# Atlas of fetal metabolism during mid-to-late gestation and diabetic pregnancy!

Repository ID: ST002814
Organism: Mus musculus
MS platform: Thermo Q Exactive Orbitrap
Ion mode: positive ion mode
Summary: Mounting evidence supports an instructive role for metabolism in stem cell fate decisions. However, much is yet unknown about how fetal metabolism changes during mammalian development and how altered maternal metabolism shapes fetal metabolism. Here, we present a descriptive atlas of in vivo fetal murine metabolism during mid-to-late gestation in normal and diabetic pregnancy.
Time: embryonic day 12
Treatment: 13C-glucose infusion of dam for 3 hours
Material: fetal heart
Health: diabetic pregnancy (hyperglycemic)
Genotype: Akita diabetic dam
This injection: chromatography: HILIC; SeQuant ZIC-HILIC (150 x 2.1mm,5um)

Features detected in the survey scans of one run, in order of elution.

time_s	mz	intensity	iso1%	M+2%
612	310.0855	1.2e4	-	-
612	81.0451	1.0e4	-	-
612	180.1015	1.0e4	-	-
612	145.0968	1.0e4	-	-
612	439.2094	9.7e3	-	-
612	354.2836	9.5e3	-	-
612	370.2323	8.9e3	-	-
612	200.1277	8.5e3	-	-
612	330.2012	8.3e3	-	-
612	216.1227	8.3e3	-	-
612	271.2258	7.8e3	-	-
612	220.1769	7.6e3	-	-
612	336.1918	7.4e3	-	-
612	249.1957	6.1e3	-	-
612	187.1323	6.0e3	-	-
615	273.1469	1.7e5	8	-
615	277.1020	7.7e4	-	-
615	590.0874	7.3e4	-	-
615	213.0938	7.0e4	-	-
615	444.0299	2.8e4	-	-
615	679.1041	2.6e4	34	-
615	156.9480	2.6e4	-	-
615	315.1845	2.5e4	-	-
615	300.1908	2.3e4	-	-
615	176.0915	2.0e4	-	-
615	191.0657	1.8e4	-	-
615	612.0693	1.8e4	-	-
615	346.0533	1.3e4	-	-
615	212.3410	1.2e4	-	-
615	290.2679	1.2e4	-	-
615	536.1629	6.3e3	-	-
618	104.0936	1.3e5	-	-
618	134.9662	6.7e4	-	-
618	104.1348	6.6e4	-	-
618	556.1362	3.2e4	-	-
618	195.0246	2.7e4	-	-
618	211.0022	2.6e4	-	-
618	204.1469	2.4e4	-	-
618	252.0283	1.5e4	-	-
618	232.9839	1.1e4	-	-
618	217.0062	1.0e4	-	-
618	133.0605	9.7e3	-	-
618	314.1786	7.8e3	-	-
622	711.1241	1.6e5	28	16
622	733.1061	8.8e4	24	-
622	612.1253	8.6e4	-	-
622	263.0863	6.6e4	-	-
622	301.1512	4.2e4	-	-
622	755.0895	2.4e4	-	-
622	173.1280	1.2e4	-	-
622	106.0499	1.1e4	-	-
625	104.1107	2.1e5	-	-
625	104.0784	1.7e5	6	-
625	104.1002	8.7e4	-	-
625	104.1128	7.5e4	-	-
625	148.0964	2.6e4	-	-
625	94.0655	7.8e3	-	-
625	222.0963	6.5e3	-	-
628	104.1034	2.0e5	-	-
628	104.0959	1.7e5	6	-
628	104.1117	9.9e4	-	-
628	104.1207	9.7e4	14	-
628	137.9828	7.3e4	-	-
628	104.0974	7.0e4	14	-
628	104.1144	7.0e4	-	-
628	104.1158	5.3e4	-	-
628	257.9314	5.2e4	-	-
628	248.0755	4.1e4	-	-
628	104.0808	3.8e4	-	-
628	133.0274	3.2e4	-	-
628	249.0706	1.7e4	-	-
628	397.1010	1.6e4	-	-
628	212.0661	1.6e4	-	-
628	206.1515	1.4e4	-	-
628	285.0684	9.0e3	-	-
628	80.0498	6.6e3	-	-
628	369.9991	6.1e3	-	-
632	262.8869	5.7e4	-	-
632	252.9761	4.4e4	-	-
632	354.0247	4.0e4	-	-
632	158.9120	2.3e4	-	-
632	260.0003	2.1e4	-	-
632	240.9048	1.8e4	-	-
632	473.9732	1.8e4	-	-
632	278.8607	1.4e4	-	-
632	382.8353	1.4e4	-	-
632	218.9740	1.3e4	-	-
632	244.0227	1.1e4	-	-
632	292.9408	1.1e4	-	-
632	202.9965	8.8e3	-	-
632	144.9339	8.6e3	-	-
632	176.9610	8.4e3	-	-
632	338.9228	7.4e3	-	-
632	198.9427	7.3e3	-	-
632	100.0395	6.4e3	-	-
632	226.1793	5.6e3	-	-
635	142.9381	1.6e5	-	-
635	240.9560	1.5e4	-	-
635	284.8687	1.3e4	-	-
635	616.1748	1.3e4	-	-
635	331.0012	6.3e3	-	-
639	164.9200	6.4e4	-	-
639	117.1021	4.6e4	-	-
639	104.1222	4.4e4	-	-
639	183.9646	2.6e4	-	-
639	224.9781	1.5e4	-	-
639	180.8939	1.2e4	-	-
639	223.9442	1.1e4	-	-
639	124.0410	4.7e3	-	-
642	204.9123	1.4e4	-	-
642	239.9215	1.4e4	-	-
642	262.8961	1.2e4	-	-
642	356.0741	1.0e4	-	-
645	160.1076	2.3e4	-	-
645	265.1108	2.3e4	-	-
645	205.1290	1.7e4	-	-
645	460.1003	1.6e4	-	-
645	274.1750	8.9e3	-	-
645	256.2012	8.7e3	-	-
649	606.0821	4.6e4	42	28
649	612.1023	1.7e4	-	-
649	628.0643	1.4e4	-	-
649	609.0919	1.3e4	-	-
649	502.0003	8.6e3	-	-
649	368.0399	7.9e3	-	-
649	215.0155	6.4e3	-	-
649	310.1674	6.4e3	-	-
649	118.0723	4.8e3	-	-
652	250.0501	1.5e5	9	8
652	193.0943	8.3e4	-	-
652	209.0683	5.1e4	-	-
652	261.1201	3.1e4	-	-
652	399.1431	3.1e4	-	-
652	445.1635	1.6e4	-	-
652	264.0706	1.0e4	-	-
652	277.0938	8.7e3	-	-
652	172.1690	5.2e3	-	-
656	298.1863	7.9e4	16	-
656	212.1080	2.2e4	-	-
656	152.0914	1.5e4	-	-
656	186.9114	1.1e4	-	-
656	126.0524	8.1e3	-	-
656	91.0541	6.9e3	-	-
656	129.0656	5.8e3	-	-
656	335.1565	5.7e3	-	-
659	128.9533	9.8e4	-	-
659	202.9211	3.4e4	-	-
659	220.9244	1.6e4	-	-
659	215.0758	1.2e4	-	-
659	268.8925	1.2e4	-	-
659	239.9315	1.2e4	-	-
659	212.1392	1.1e4	-	-
659	223.9536	1.0e4	-	-
659	178.0581	1.0e4	-	-
659	202.0680	9.7e3	-	-
659	234.9173	9.3e3	-	-
659	200.2005	8.7e3	-	-
659	262.9061	8.1e3	-	-
659	222.9201	7.3e3	-	-
659	242.9064	5.9e3	-	-
659	238.8974	5.7e3	-	-
659	340.0278	5.7e3	-	-
659	226.9036	5.1e3	-	-
663	280.2626	1.7e5	19	-
663	142.9477	8.6e4	-	-
663	164.9296	4.8e4	-	-
663	168.9456	4.1e4	-	-
663	144.9271	3.6e4	-	-
663	297.2889	2.3e4	-	-
663	186.9436	2.1e4	-	-
663	296.2573	1.7e4	-	-
663	296.0503	1.5e4	-	-
663	332.0526	1.4e4	-	-
663	298.2730	1.4e4	-	-
663	300.3080	1.3e4	-	-
663	356.0047	1.3e4	-	-
663	175.1437	1.2e4	-	-
663	284.2848	1.1e4	-	-
663	185.9899	1.0e4	-	-
663	316.2833	8.4e3	-	-
663	376.0161	8.2e3	-	-
663	183.9742	7.2e3	-	-
663	197.0080	6.1e3	-	-
663	304.9355	5.0e3	-	-
663	187.1324	4.9e3	-	-
663	149.0594	4.9e3	-	-
663	234.0642	4.8e3	-	-
666	306.0920	3.6e4	-	-
666	203.9552	2.7e4	-	-
666	328.0739	2.4e4	-	-
666	122.0062	2.2e4	-	-
666	213.1201	2.0e4	-	-
666	218.9834	1.8e4	-	-
666	166.9745	1.6e4	-	-
666	402.2251	9.8e3	-	-
666	184.9196	9.6e3	-	-
666	145.0968	7.9e3	-	-
666	189.1480	7.7e3	-	-
666	179.0099	7.2e3	-	-
666	201.1230	6.3e3	-	-
666	240.9242	5.1e3	-	-
666	214.9829	4.5e3	-	-
669	306.0742	4.7e4	-	-
669	133.1135	2.5e4	-	-
669	133.0927	2.4e4	-	-
669	134.1173	2.1e4	-	-
669	328.0563	1.4e4	-	-
669	133.0901	1.1e4	-	-
669	185.0892	1.0e4	-	-
669	180.9035	8.6e3	-	-
669	218.8947	6.8e3	-	-
673	134.1002	2.3e5	16	-
673	155.0787	1.8e5	6	-
673	344.1837	9.7e4	14	-
673	177.0606	7.0e4	-	-
673	163.1073	4.0e4	-	-
673	217.0529	2.8e4	-	-
673	171.0525	2.2e4	-	-
673	354.0346	2.0e4	-	-
673	265.1859	1.6e4	-	-
673	252.0622	1.6e4	-	-
673	195.0586	1.5e4	-	-
673	253.0962	1.3e4	-	-
673	275.0367	1.3e4	-	-
673	70.0657	1.1e4	-	-
673	235.0511	1.1e4	-	-
673	177.0861	1.0e4	-	-
673	158.9216	9.3e3	-	-
673	196.0927	8.7e3	-	-
673	388.1473	8.6e3	-	-
673	283.0243	7.7e3	-	-
673	106.9716	7.2e3	-	-
673	211.0360	7.2e3	-	-
673	260.0098	7.1e3	-	-
673	314.1783	6.4e3	-	-
673	257.2660	5.6e3	-	-
673	331.1723	5.0e3	-	-
673	125.0959	4.7e3	-	-
676	424.1005	3.1e4	-	-
676	291.0676	2.4e4	-	-
676	133.1022	2.3e4	-	-
676	133.1011	2.0e4	-	-
676	133.0552	1.7e4	-	-
676	133.1037	1.0e4	-	-
676	297.0188	8.1e3	-	-
676	198.0067	7.9e3	-	-
676	78.9561	6.9e3	-	-
676	116.0571	6.7e3	-	-
676	174.1484	6.3e3	-	-
680	146.1648	1.8e5	8	-
680	139.0175	1.3e5	-	-
680	136.9495	1.5e4	-	-
680	133.1374	1.5e4	-	-
680	206.0547	8.9e3	-	-
680	272.0320	5.8e3	-	-
683	120.9722	2.1e4	-	-
683	217.9494	2.0e4	-	-
683	96.9575	1.2e4	-	-
683	163.0324	1.1e4	-	-
683	405.1981	1.0e4	-	-
683	135.0802	5.6e3	-	-
683	93.0653	4.8e3	-	-
686	100.1123	1.9e5	6	-
686	340.0401	1.1e4	-	-
686	280.8495	6.7e3	-	-
686	227.1997	5.4e3	-	-
693	185.1281	1.5e5	19	-
693	290.0335	2.0e4	-	-
693	194.0978	6.6e3	-	-
696	598.0662	1.3e5	37	26
696	603.0218	6.1e4	32	22
696	405.0080	3.8e4	-	-
696	604.0863	3.7e4	-	-
696	601.0757	3.0e4	51	-
696	625.0040	2.5e4	28	-
696	422.0344	1.8e4	-	-
696	228.1698	1.2e4	-	-
696	384.2195	8.4e3	-	-
696	163.0749	8.0e3	-	-
696	211.1688	6.7e3	-	-
696	183.1375	6.4e3	-	-
696	216.1225	5.7e3	-	-
696	195.9823	5.4e3	-	-
696	222.1117	5.0e3	-	-
696	188.0265	4.8e3	-	-
700	174.1597	5.3e4	-	-
700	212.0120	5.0e4	-	-
700	256.0581	5.0e4	-	-
700	162.9286	2.9e4	-	-
700	212.1081	2.0e4	-	-
700	609.0421	1.6e4	-	-
700	203.0060	1.4e4	-	-
700	219.9825	1.2e4	-	-
700	603.0828	1.2e4	-	-
700	240.1699	1.1e4	-	-
700	297.9594	1.0e4	-	-
700	178.9857	9.5e3	-	-
700	274.1751	8.4e3	-	-
700	161.1056	8.1e3	-	-
700	340.2215	8.1e3	-	-
700	151.0862	7.4e3	-	-
700	152.0702	7.3e3	-	-
700	342.2010	7.2e3	-	-
700	274.9931	6.6e3	-	-
700	205.1178	6.4e3	-	-
700	277.0940	6.1e3	-	-
700	231.1429	5.4e3	-	-
700	596.2886	5.1e3	-	-
700	76.0398	4.7e3	-	-
703	372.2148	4.2e4	-	-
703	183.1099	3.6e4	-	-
703	164.1278	3.2e4	-	-
703	205.0920	2.3e4	-	-
703	212.0328	2.2e4	-	-
703	274.0561	1.7e4	-	-
703	218.1494	1.0e4	-	-
703	275.2069	9.8e3	-	-
703	273.9591	9.4e3	-	-
703	162.1251	8.7e3	-	-
703	226.9357	8.5e3	-	-
703	116.1070	7.5e3	-	-
703	197.1530	7.3e3	-	-
703	234.0892	6.6e3	-	-
703	234.0001	6.4e3	-	-
703	242.9985	6.3e3	-	-
703	335.1566	6.2e3	-	-
703	272.2575	6.2e3	-	-
703	208.9341	5.9e3	-	-
703	226.1793	5.0e3	-	-
703	284.1958	5.0e3	-	-
703	388.1951	4.8e3	-	-
703	234.0642	4.5e3	-	-
706	212.0635	3.6e4	-	-
706	254.1604	1.6e4	-	-
706	243.1570	1.5e4	-	-
706	212.0187	1.5e4	-	-
706	212.0675	1.1e4	-	-
706	193.0013	1.0e4	-	-
706	201.9723	8.5e3	-	-
706	118.1003	6.2e3	-	-
706	171.1200	5.8e3	-	-
710	126.0524	7.0e3	-	-
710	208.1540	6.6e3	-	-
710	304.9358	6.5e3	-	-
710	140.0209	6.4e3	-	-
713	162.9066	2.0e4	-	-
713	184.8886	1.3e4	-	-
713	181.1218	6.0e3	-	-
713	172.1691	6.0e3	-	-
713	272.0321	5.5e3	-	-
713	334.0011	4.8e3	-	-
716	487.2116	1.1e4	-	-
716	203.9332	5.8e3	-	-
716	249.1954	5.2e3	-	-
716	373.9931	5.1e3	-	-
720	325.1593	1.3e5	12	-
724	347.1411	4.0e4	-	-
724	369.1226	9.4e3	-	-
724	313.9823	6.1e3	-	-
724	400.8859	5.9e3	-	-
724	396.9146	5.8e3	-	-
724	246.9212	4.8e3	-	-
724	238.0912	4.8e3	-	-
727	140.9711	5.4e3	-	-
730	244.9321	1.1e4	-	-
730	266.9140	8.2e3	-	-
730	322.9088	8.1e3	-	-
730	184.9655	7.0e3	-	-
734	130.0860	1.4e5	-	-
734	212.1779	2.7e4	-	-
737	84.0807	2.8e4	-	-
741	209.0743	4.0e4	-	-
741	266.0778	3.9e4	-	-
741	249.0664	1.6e4	-	-
741	146.1286	1.1e4	-	-
741	392.2860	1.0e4	-	-
741	177.0542	9.6e3	-	-
741	388.3405	7.2e3	-	-
741	274.2729	7.2e3	-	-
741	220.1324	6.7e3	-	-
741	288.2523	6.5e3	-	-
744	147.1594	1.1e5	-	-
744	147.0637	8.5e4	8	9
744	212.0806	3.6e4	-	-
744	147.1239	3.4e4	-	-
744	402.1632	3.0e4	-	-
744	369.0548	2.9e4	-	-
744	289.0524	2.9e4	-	-
744	423.1815	2.9e4	-	-
744	212.1144	2.9e4	-	-
744	212.0777	2.8e4	-	-
744	267.0706	2.4e4	-	-
744	285.0683	1.7e4	-	-
744	229.0735	1.5e4	-	-
744	316.1606	1.4e4	-	-
744	469.0138	1.3e4	-	-
744	393.1384	1.1e4	-	-
744	416.0263	1.0e4	-	-
744	385.2432	9.4e3	-	-
744	372.1905	9.0e3	-	-
